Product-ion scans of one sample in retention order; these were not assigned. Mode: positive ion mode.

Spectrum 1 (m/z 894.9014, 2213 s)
strong (>30%): 248.8527 620.9611 861.2418 875.1733 876.1165 877.1927
medium (5-30%): 304.8382 340.9872 599.0511 603.4140 619.1022 862.1711 863.2399 878.3497

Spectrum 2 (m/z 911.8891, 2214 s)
strong (>30%): 340.9954 621.1855 638.9536 892.9648 894.0693 894.7964 909.3467
medium (5-30%): 386.1160 614.6983 616.6025 636.8007 644.5533 837.5400 892.0129

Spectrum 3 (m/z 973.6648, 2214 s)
strong (>30%): 340.9982 614.5693 953.3564 954.5043
medium (5-30%): 248.8206 322.9339 415.9311 615.4189 680.5679 693.9614 697.0215 939.2407 940.2932 955.3818

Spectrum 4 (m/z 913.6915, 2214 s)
strong (>30%): 362.8980 637.0331 641.0480 894.8062
medium (5-30%): 270.8665 621.0729 622.1069 639.0805 883.2001 893.8701 895.9074
weak (<5%): 616.7900 619.0110 643.0388

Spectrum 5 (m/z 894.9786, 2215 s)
strong (>30%): 249.0140 621.1644 861.2504 863.1180 875.2151 876.3643 877.3618
medium (5-30%): 230.9489 304.9057 340.9736 599.0316 603.0010 862.2847 878.1697

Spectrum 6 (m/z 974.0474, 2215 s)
strong (>30%): 340.9489 614.7191 954.4440
medium (5-30%): 248.9214 322.8608 415.7862 614.0259 615.6721 634.9231 901.2922 939.1602 940.3577 953.1557 955.6736

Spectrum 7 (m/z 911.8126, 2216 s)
strong (>30%): 340.8925 363.0115 614.6725 635.2230 639.0416 892.6555 893.6753 895.0899 909.4470
medium (5-30%): 618.3409 621.1996 644.3817 645.3856 891.7642

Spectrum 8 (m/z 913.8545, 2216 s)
strong (>30%): 362.8786 637.0748 641.1360 894.8088
medium (5-30%): 270.9206 621.0434 622.1129 638.9700 883.1628 895.7181
weak (<5%): 618.5145 643.1002 667.3010 893.9775

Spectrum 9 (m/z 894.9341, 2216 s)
strong (>30%): 248.9418 620.9225 861.0599 863.2688 875.1971 876.2599 877.2184
medium (5-30%): 230.8822 304.9938 340.9581 599.1022 619.1633 862.2178 878.3281

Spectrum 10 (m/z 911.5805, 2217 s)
strong (>30%): 340.9747 618.3240 619.0533 639.1365 892.2307 892.9294
medium (5-30%): 363.0117 614.6008 640.9897 644.1633 787.9606 894.0093 908.9957 910.0620

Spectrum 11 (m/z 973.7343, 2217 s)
strong (>30%): 340.9039 614.6373 954.3257
medium (5-30%): 248.9065 322.9080 415.7872 615.7706 680.4196 939.1281 940.2466 953.1505 955.0338
weak (<5%): 304.9036 697.1379

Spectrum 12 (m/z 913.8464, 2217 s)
strong (>30%): 362.8215 637.0384 641.1096 894.6778
medium (5-30%): 621.1072 622.1110 639.0637 895.7947
weak (<5%): 208.9483 270.8798 618.9222 667.4526 883.2300 893.8622

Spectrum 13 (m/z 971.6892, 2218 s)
strong (>30%): 696.0227 939.2047 951.2409 953.2603 954.2393
medium (5-30%): 248.9689 340.8740 415.8635 416.9376 697.0966 937.3679 940.3347 952.3911 969.3066

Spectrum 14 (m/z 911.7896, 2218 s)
strong (>30%): 340.8810 618.5118 639.1400 892.9058 893.8602
medium (5-30%): 362.9338 614.9992 621.1376 636.8991 698.7923 891.4434 892.2305 894.8317 909.6334

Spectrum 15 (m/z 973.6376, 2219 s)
strong (>30%): 340.8844 614.8059 954.6057
medium (5-30%): 248.9865 415.6966 614.1697 634.9964 680.6234 697.1013 939.2486 940.3384 953.0959 953.8990 955.8367

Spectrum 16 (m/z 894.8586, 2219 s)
strong (>30%): 248.9525 621.1599 861.2858 862.1399 875.1609 876.1442 877.1506
medium (5-30%): 304.8976 340.8829 553.3062 599.1349 603.2941 619.0115 863.2473

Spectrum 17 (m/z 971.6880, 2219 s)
strong (>30%): 248.9265 696.0439 939.3206 940.2817 951.2717 953.2792 954.2603
medium (5-30%): 340.7849 415.7858 618.8871 937.1559 938.2811 952.2051 969.2487

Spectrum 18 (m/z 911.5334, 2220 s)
strong (>30%): 340.9380 618.0997 618.9708 639.1131 892.2368 892.8838
medium (5-30%): 608.6908 614.0643 614.8976 615.8102 644.4152 810.9089 891.3010 909.3768

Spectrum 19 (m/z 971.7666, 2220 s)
strong (>30%): 248.9296 696.0521 939.0805 951.2598 953.2321 954.3257
medium (5-30%): 340.8374 415.7782 587.4724 694.9847 937.3470 940.3088 952.3483 969.1441

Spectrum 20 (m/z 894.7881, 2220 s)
strong (>30%): 248.9557 340.8972 621.0724 861.0320 875.0686 876.2160 877.2730
medium (5-30%): 304.9883 322.9261 580.9982 599.2733 618.9426 862.2182 863.3320

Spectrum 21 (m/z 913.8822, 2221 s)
strong (>30%): 362.8470 637.0059 641.0209
medium (5-30%): 621.0949 639.0534 894.2556 894.8596 895.6844
weak (<5%): 270.8920 616.8331 618.5449 622.2023 643.0456 883.1909

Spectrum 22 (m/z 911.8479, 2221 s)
strong (>30%): 340.9540 618.3420 639.1605 892.4949
medium (5-30%): 614.8161 616.8609 620.5383 621.2371 637.1089 790.3487 880.3015 893.4329 894.3527 909.3752

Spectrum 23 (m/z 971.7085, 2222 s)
strong (>30%): 249.0149 696.0352 937.2112 939.2901 951.1761 952.0954 953.1843 954.3101
medium (5-30%): 340.9351 415.7926 587.1821 938.3022 940.3362 969.0747

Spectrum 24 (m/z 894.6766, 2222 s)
strong (>30%): 248.9399 340.9146 861.1478 875.1306 876.0807 877.1859
medium (5-30%): 304.9717 322.8586 602.9349 619.0948 620.2000 621.2534 862.2249 863.3120

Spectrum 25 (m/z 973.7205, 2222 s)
strong (>30%): 340.8416 614.7234 954.1657 954.9086
medium (5-30%): 248.8576 322.9318 362.9954 415.8536 614.1182 615.5953 635.0383 680.6387 939.3750 953.1870

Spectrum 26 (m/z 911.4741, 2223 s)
strong (>30%): 340.9311 614.7475 618.5279 639.1777 892.7195 893.4118
medium (5-30%): 363.0629 617.7515 637.0793 644.3082 825.2644 891.9128 894.3552 909.4606

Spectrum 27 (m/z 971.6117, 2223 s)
strong (>30%): 939.4067 951.1064 952.2103 953.2852 954.2571
medium (5-30%): 248.9901 340.9458 415.6729 696.0443 696.9985 937.1225 938.2571 940.3230 969.2874

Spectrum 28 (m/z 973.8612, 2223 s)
strong (>30%): 340.9113 614.7112 954.5460
medium (5-30%): 248.9669 322.9225 341.9289 613.9816 615.6951 635.0397 680.8948 939.2277 940.3543 953.2403 955.7078

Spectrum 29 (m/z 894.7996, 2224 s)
strong (>30%): 248.8028 341.0309 619.0331 620.9239 861.1257 875.0793 876.1406 877.1567
medium (5-30%): 230.9671 304.8296 322.9336 599.0490 862.1553 863.2979

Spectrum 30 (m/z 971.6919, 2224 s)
strong (>30%): 937.3709 939.1555 951.2734 952.1332 953.2168 954.2239
medium (5-30%): 248.8587 340.8948 415.7651 587.4005 692.0146 695.9866 940.2166 969.2585

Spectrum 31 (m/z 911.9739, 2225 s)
strong (>30%): 340.8969 363.0021 618.7879 639.1516 892.3835 893.2527
medium (5-30%): 614.4988 618.0392 619.8167 621.0862 637.1183 638.4191 894.2696 910.4501

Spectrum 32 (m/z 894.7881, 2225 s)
strong (>30%): 248.9144 340.9138 621.0369 861.1260 875.1369 876.2557 877.1765
medium (5-30%): 304.9518 322.9570 553.3277 619.1761 620.1209 862.1574 863.1371

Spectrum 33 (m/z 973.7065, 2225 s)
strong (>30%): 340.8224 614.7734 953.5054 954.5806
medium (5-30%): 249.0215 322.9171 362.9470 614.0682 615.7794 635.0148 680.5124 939.4028 940.3770 955.6180

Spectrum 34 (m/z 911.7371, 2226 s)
strong (>30%): 340.9687 614.5936 639.0659 892.5300
medium (5-30%): 363.0227 616.4331 618.0234 618.7614 637.1642 641.2507 891.6435 893.7714 894.8513 909.4284

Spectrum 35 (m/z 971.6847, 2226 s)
strong (>30%): 248.9388 340.7991 696.0123 939.2172 940.1861 951.1922 952.2404 953.2124 954.2739
medium (5-30%): 415.6829 909.1926 937.1268 938.1062 969.1863

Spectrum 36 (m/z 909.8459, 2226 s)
strong (>30%): 340.8860 368.2364 617.1955 625.2407 637.1393 643.3824 779.3694 788.1869 825.4090 868.1670 890.7539 891.4282 892.7587 901.8208

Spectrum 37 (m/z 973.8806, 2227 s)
strong (>30%): 340.8293 614.6318 954.2343 954.8364
medium (5-30%): 248.8925 322.9561 362.8251 615.7559 635.1005 680.6533 703.1511 939.3867 953.1770 955.8284

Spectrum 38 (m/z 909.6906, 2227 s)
strong (>30%): 607.2940 636.9939 643.4819 696.9973 771.0576 865.1912 873.0359 888.7634 889.6213 890.4942 892.1345 892.8856 907.1636
medium (5-30%): 822.9451

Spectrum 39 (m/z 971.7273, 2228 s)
strong (>30%): 340.9717 939.4843 951.1475 952.2483 953.2971 954.2580
medium (5-30%): 248.9607 415.8347 587.3671 695.9868 697.0683 937.2394 938.2444 969.3297

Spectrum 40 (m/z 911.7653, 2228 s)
strong (>30%): 340.8774 618.1911 637.0004 639.2477 892.7586
medium (5-30%): 362.9849 614.2119 614.8445 615.9591 619.0117 619.9194 621.2700 891.6492 893.7698

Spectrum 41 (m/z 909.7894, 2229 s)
strong (>30%): 637.3398 643.3646 644.1871 788.2687 789.4213 823.2053 862.3193 890.8312 892.5241 907.1563 908.2100
medium (5-30%): 824.2819 825.4854 857.4729

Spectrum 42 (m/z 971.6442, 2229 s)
strong (>30%): 248.9407 340.9370 415.7568 587.3271 695.8795 937.3444 939.0848 951.1769 952.6253 953.3763 954.1845 969.3799
medium (5-30%): 588.4149 940.3640

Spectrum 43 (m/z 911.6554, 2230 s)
strong (>30%): 340.8947 614.6182 618.1853 639.1724 892.7529
medium (5-30%): 362.8718 613.8701 615.6572 618.9182 637.0187 638.5159 891.9449 893.7300 909.2840

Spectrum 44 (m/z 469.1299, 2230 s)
strong (>30%): 384.0117
medium (5-30%): 249.0568 338.2145 385.0715 450.9452

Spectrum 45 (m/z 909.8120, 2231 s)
strong (>30%): 340.9946 616.9300 618.7547 636.8620 890.5359 891.2854 907.2031
medium (5-30%): 362.9100 644.4054 696.2520 805.2101 822.3810 827.6678 891.9611

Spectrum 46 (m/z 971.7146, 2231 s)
strong (>30%): 248.8893 340.9615 587.2532 614.5703 939.2012 940.2712 951.2803 952.3191 953.1409 954.2607 969.5000
medium (5-30%): 415.7705 696.0621 937.3111

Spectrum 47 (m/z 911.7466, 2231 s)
strong (>30%): 340.9156 362.9429 637.1390 638.9999 892.2641 892.9102
medium (5-30%): 248.9510 614.5681 615.9415 617.9457 618.7823 641.2614 893.8246 910.1795

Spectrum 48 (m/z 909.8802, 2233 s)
strong (>30%): 341.0252 363.0322 616.8818 618.5662 637.0777 823.7485 891.1154 891.9541 907.3008
medium (5-30%): 562.8895 607.4290 642.7715 649.6820 892.8730

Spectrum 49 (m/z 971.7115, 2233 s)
strong (>30%): 248.8921 340.9241 587.3419 938.8415 939.5120 951.3188 952.4624 953.2798 954.2580
medium (5-30%): 415.8840 588.4872 612.7468 937.3067 969.3972

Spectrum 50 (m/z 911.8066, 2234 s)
strong (>30%): 340.9535 362.9614 618.7325 637.1845 639.1042 892.5091
medium (5-30%): 614.6763 615.7145 617.2986 638.2989 641.1234 891.5791 893.1646 893.8619

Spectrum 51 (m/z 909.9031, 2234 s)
strong (>30%): 636.9976 891.4051
medium (5-30%): 341.0849 363.0568 619.0550 643.5051 750.2731 820.1319 878.6069 884.2991 889.5091 890.2723 892.5137 907.3708

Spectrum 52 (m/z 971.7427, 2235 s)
strong (>30%): 340.9290 587.3366 939.3062 953.2640 954.2712
medium (5-30%): 248.9391 415.8243 588.2934 612.7740 937.2095 940.2935 951.1937 952.1912 969.1140

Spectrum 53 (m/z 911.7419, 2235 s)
strong (>30%): 340.9149 362.8939 614.6565 618.6168 637.0067 639.1667 892.2294 893.0511
medium (5-30%): 615.6110 616.4727 617.7069 638.0255 641.1911 894.1187

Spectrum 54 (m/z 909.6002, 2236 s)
strong (>30%): 362.8981 614.7990 637.1193 890.2622 891.2276 907.3252
medium (5-30%): 340.8954 524.9857 552.2753 616.9431 644.3223 735.1293 862.4169 893.3674

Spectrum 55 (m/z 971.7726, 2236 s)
strong (>30%): 249.0246 340.9434 587.3846 939.2910 951.2881 952.5967 953.2889 954.3140
medium (5-30%): 415.7516 588.3184 612.6492 614.9221 937.1684 940.2449

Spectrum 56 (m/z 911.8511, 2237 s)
strong (>30%): 340.9662 362.8648 637.1050 639.1198 892.8123
medium (5-30%): 614.6114 615.8649 618.0806 618.8250 619.9365 638.1347 641.1020 892.1077 893.7114

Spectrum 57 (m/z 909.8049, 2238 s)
strong (>30%): 362.9485 637.0890 890.1599
medium (5-30%): 340.9681 608.4196 616.1983 618.0562 635.2769 771.1077 822.9737 890.9805 891.6474 892.6465 907.1445

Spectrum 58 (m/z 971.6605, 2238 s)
strong (>30%): 248.9851 340.9808 587.3106 951.2134 952.4721 953.3292 954.3220
medium (5-30%): 588.3527 613.1296 695.9593 937.4363 939.1612 940.3330 969.3377

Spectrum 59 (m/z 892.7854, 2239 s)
strong (>30%): 340.8858 617.0394 861.3347 875.1943
medium (5-30%): 248.9563 304.8794 322.8785 553.2921 599.1438 618.0892 619.0679 707.2827 873.2197 876.1722

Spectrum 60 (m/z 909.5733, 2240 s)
strong (>30%): 362.9821 637.0811 890.9152
medium (5-30%): 340.8907 614.4190 616.6491 796.5765 889.7250 907.2912
weak (<5%): 271.1592 607.1890 818.2091 851.2601 863.4111

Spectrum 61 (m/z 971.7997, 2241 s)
strong (>30%): 340.8057 587.2990 588.2995 939.1793 951.3510 952.3440 953.1263 954.1562
medium (5-30%): 248.8551 589.5046 612.9709 924.2187 937.3203 940.1497

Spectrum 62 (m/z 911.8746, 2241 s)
strong (>30%): 362.9241 637.0162 639.1215 892.8206
medium (5-30%): 341.0073 614.7316 615.7108 618.4377 619.2667 638.1174 640.8394 891.4963 892.1857 893.8895

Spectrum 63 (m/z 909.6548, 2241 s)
strong (>30%): 362.8876 636.9899
medium (5-30%): 340.9822 890.4095 891.2072 892.1294 907.4084
weak (<5%): 270.8813 614.2664 616.9925 618.2444 635.4141 822.4501 856.3517

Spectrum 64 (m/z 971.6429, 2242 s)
strong (>30%): 340.9223 587.3144 588.4229 612.6021 937.2778 951.2222 952.5355 953.2873 954.1875
medium (5-30%): 249.0616 614.9916 939.2424 940.3257 969.2044

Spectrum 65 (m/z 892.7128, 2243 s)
strong (>30%): 248.8072 340.8657 553.3929 617.0494 618.3641 861.2963 873.0783 875.1870
medium (5-30%): 304.9883 322.9246 599.0001 619.1761 874.0859 890.5933

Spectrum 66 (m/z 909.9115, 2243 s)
strong (>30%): 362.9406 637.0220
medium (5-30%): 340.9705 614.7949 890.1280 890.9507 891.8981 892.8992
weak (<5%): 270.9322 615.9479 616.6488 618.5281 873.3216 879.2187

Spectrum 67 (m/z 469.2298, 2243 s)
strong (>30%): 383.9618
medium (5-30%): 384.9733 450.9672
weak (<5%): 249.0760 338.1286 339.2924 414.8775 452.0228 467.0665

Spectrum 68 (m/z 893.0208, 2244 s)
strong (>30%): 248.8173 340.9016 553.3902 618.9808 861.1882 873.2321 875.2876
medium (5-30%): 304.9002 322.9093 617.1213 705.2929 858.9147 874.3047 891.0209

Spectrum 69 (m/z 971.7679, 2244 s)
strong (>30%): 248.8615 340.8805 587.3254 588.3256 612.6394 939.2809 951.0927 952.2395 953.1747 954.1641 969.2092
medium (5-30%): 614.7759 696.1418 940.2795

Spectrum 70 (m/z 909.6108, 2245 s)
strong (>30%): 362.9196 636.9904
medium (5-30%): 340.9834 614.5730 890.4744
weak (<5%): 525.3703 616.4244 891.4809 892.3843 907.1961

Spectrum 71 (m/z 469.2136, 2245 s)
strong (>30%): 384.0578
medium (5-30%): 249.0504 338.2168 385.0683 451.0473
weak (<5%): 283.0962 432.8830 450.4333 452.0790 467.1357

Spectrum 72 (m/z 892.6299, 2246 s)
strong (>30%): 248.9644 340.9108 553.3972 616.8912 873.2866 874.6617 875.3836
medium (5-30%): 304.9415 322.8852 617.8538 619.0479 855.1920 860.2807 860.9807

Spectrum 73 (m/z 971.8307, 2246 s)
strong (>30%): 341.0156 587.3822 588.4909 939.0425 951.1795 952.3794 953.2047 954.2918
medium (5-30%): 248.9255 612.5849 614.5792 937.4890 940.2348 969.4285

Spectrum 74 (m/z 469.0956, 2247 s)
strong (>30%): 383.9803
medium (5-30%): 248.9768 338.2242 385.0031 450.9887
weak (<5%): 432.9489 452.1642

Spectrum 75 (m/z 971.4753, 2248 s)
strong (>30%): 340.9297 587.3987 588.3144 612.6758 951.2835 952.4421 953.2419 954.3497
medium (5-30%): 248.9405 613.7069 936.9888 939.4501 940.3457 969.2558

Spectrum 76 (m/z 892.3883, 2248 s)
strong (>30%): 248.9797 340.9729 553.3043 617.0741 619.1558 861.2480 873.2375 874.3455 875.1565
medium (5-30%): 304.9544 322.9774 705.1111 859.3912 890.3312

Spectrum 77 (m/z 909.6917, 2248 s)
strong (>30%): 362.8781 637.0804
medium (5-30%): 340.8589 890.6790
weak (<5%): 270.8630 614.5953 891.7050

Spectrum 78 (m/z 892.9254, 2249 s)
strong (>30%): 248.9594 340.9431 617.1208 875.2659
medium (5-30%): 304.9662 308.9434 322.9279 553.2762 618.2200 619.1040 860.8309 873.1350 874.4003 891.2214

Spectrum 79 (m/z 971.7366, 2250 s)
strong (>30%): 340.8847 587.4011 588.3831 951.2070 953.2649
medium (5-30%): 249.0142 415.7940 612.6277 614.8651 937.2725 939.3038 952.2519 954.2676 969.0964

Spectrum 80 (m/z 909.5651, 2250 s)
strong (>30%): 362.9925 636.9988
medium (5-30%): 340.9374 890.7526
weak (<5%): 270.9218 451.1083 614.5510 616.9227

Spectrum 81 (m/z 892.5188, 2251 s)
strong (>30%): 248.9240 304.9334 340.9169 616.9921 619.1870 873.2690 875.1530
medium (5-30%): 322.9464 553.3844 599.2656 643.4890 705.3394 861.1407 874.2790

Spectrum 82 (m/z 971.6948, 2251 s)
strong (>30%): 248.9401 340.9117 587.3639 612.7391 939.2817 951.2363 952.4935 953.3093 954.2480
medium (5-30%): 406.1407 588.4081 613.8591 937.3359 940.3954

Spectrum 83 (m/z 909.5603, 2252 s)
strong (>30%): 362.8882 636.9875
medium (5-30%): 890.4374
weak (<5%): 340.8614 614.4650 615.7353 616.8790 891.1420

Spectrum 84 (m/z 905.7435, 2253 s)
strong (>30%): 871.1334 885.1091
medium (5-30%): 248.9497 872.2556 886.0949 887.1865 903.3914
weak (<5%): 249.9141 250.8480 406.2579 614.8449 735.2485 791.2067 888.1021

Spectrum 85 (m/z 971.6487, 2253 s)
strong (>30%): 340.8953 587.3079 588.4010 952.2908 953.2717
medium (5-30%): 248.8640 406.0743 612.5461 937.2649 938.4367 939.3227 951.2872 954.3535 969.2737

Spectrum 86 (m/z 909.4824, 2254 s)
strong (>30%): 362.7963 637.1013
medium (5-30%): 340.9468 614.7559 890.7556
weak (<5%): 616.8010 890.0519 891.6086

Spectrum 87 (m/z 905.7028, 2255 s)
strong (>30%): 871.2324 885.1089
medium (5-30%): 248.9940 870.4478 872.3330 886.1180 887.2429
weak (<5%): 249.9049 250.9139 735.2390 888.5037 903.2457

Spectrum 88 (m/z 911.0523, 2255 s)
strong (>30%): 362.9158 636.9785
medium (5-30%): 638.0020 892.5822
weak (<5%): 340.9117 364.0236 614.5911 618.5953

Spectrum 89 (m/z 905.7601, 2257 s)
strong (>30%): 871.1024 885.1719
medium (5-30%): 248.9293 872.1815 886.2758 887.2203
weak (<5%): 249.7953 250.8624 406.2131 605.4902 614.6944 803.0314 869.7763 903.4225

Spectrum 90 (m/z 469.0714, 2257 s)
strong (>30%): 383.9724
medium (5-30%): 249.0052 338.2110 385.1102 451.0233
weak (<5%): 414.9987 432.8656 452.0191 467.0423

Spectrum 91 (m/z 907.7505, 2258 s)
strong (>30%): 340.9923 614.6369 888.5517
medium (5-30%): 615.7755 887.4526 889.6551
weak (<5%): 249.0335 323.0149 342.0190 607.5438 613.8355 635.4461 905.3445

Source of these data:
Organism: Natranaeroarchaeum aerophilus
Mass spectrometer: LTQ XL
Material: archaeal biomass lipid extract
Setting: hypersaline lake isolate
Title: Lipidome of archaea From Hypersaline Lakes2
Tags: amylolytic natronoarchaea, sulfur-respiring haloarchaea, hypersaline lakes, lipids, archaea
Repository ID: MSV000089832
